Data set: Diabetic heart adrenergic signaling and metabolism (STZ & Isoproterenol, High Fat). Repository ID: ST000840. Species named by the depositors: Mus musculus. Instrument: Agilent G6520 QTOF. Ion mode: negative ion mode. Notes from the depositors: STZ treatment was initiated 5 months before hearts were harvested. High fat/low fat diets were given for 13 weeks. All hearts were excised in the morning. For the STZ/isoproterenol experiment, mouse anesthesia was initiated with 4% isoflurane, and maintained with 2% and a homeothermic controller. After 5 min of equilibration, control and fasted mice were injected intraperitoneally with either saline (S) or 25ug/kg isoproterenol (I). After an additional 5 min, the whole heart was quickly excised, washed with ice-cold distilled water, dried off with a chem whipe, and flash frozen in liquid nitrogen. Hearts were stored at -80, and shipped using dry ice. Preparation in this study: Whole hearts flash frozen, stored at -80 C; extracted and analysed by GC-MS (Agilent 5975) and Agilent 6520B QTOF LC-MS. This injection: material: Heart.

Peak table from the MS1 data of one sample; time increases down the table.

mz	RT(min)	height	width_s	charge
313.904	23.04	6.2e2	16	-
352.861	23.05	1.1e3	11	1
330.918	23.07	1.3e3	27	-
316.883	23.07	8.9e2	14	-
358.884	23.07	7.1e2	20	-
276.932	23.10	9.4e2	23	-
395.870	23.10	7.2e2	24	-
289.909	23.12	6.4e2	13	-
230.917	23.13	1.2e3	33	-
174.060	23.13	9.7e2	31	-
365.888	23.13	7.3e2	24	-
197.958	23.13	7.0e2	54	-
828.983	23.13	5.9e2	6	-
1010.006	23.15	8.1e2	250	-
176.894	23.15	7.8e2	12	-
229.011	23.15	6.1e2	26	-
297.824	23.15	6.1e2	22	-
314.906	23.17	1.3e3	59	-
195.908	23.18	8.5e2	29	-
283.268	23.18	7.9e2	15	-
176.974	23.18	6.5e2	4	-
440.872	23.20	1.6e3	43	-
294.893	23.22	1.3e3	6	-
558.060	23.23	6.7e2	5	-
152.940	23.23	6.5e2	58	-
132.931	23.23	6.1e2	37	-
188.940	23.25	7.3e2	15	-
270.898	23.25	5.9e2	7	-
318.886	23.27	1.1e3	32	-
330.921	23.27	1.1e3	18	-
487.286	23.27	9.0e2	16	-
235.924	23.27	8.4e2	25	-
138.942	23.27	7.9e2	22	-
358.879	23.27	7.0e2	14	-
394.858	23.27	6.1e2	24	-
311.907	23.28	1.3e3	120	-
366.890	23.30	1.3e3	31	-
138.939	23.30	8.4e2	50	-
276.935	23.32	8.9e2	9	-
209.934	23.32	7.0e2	23	-
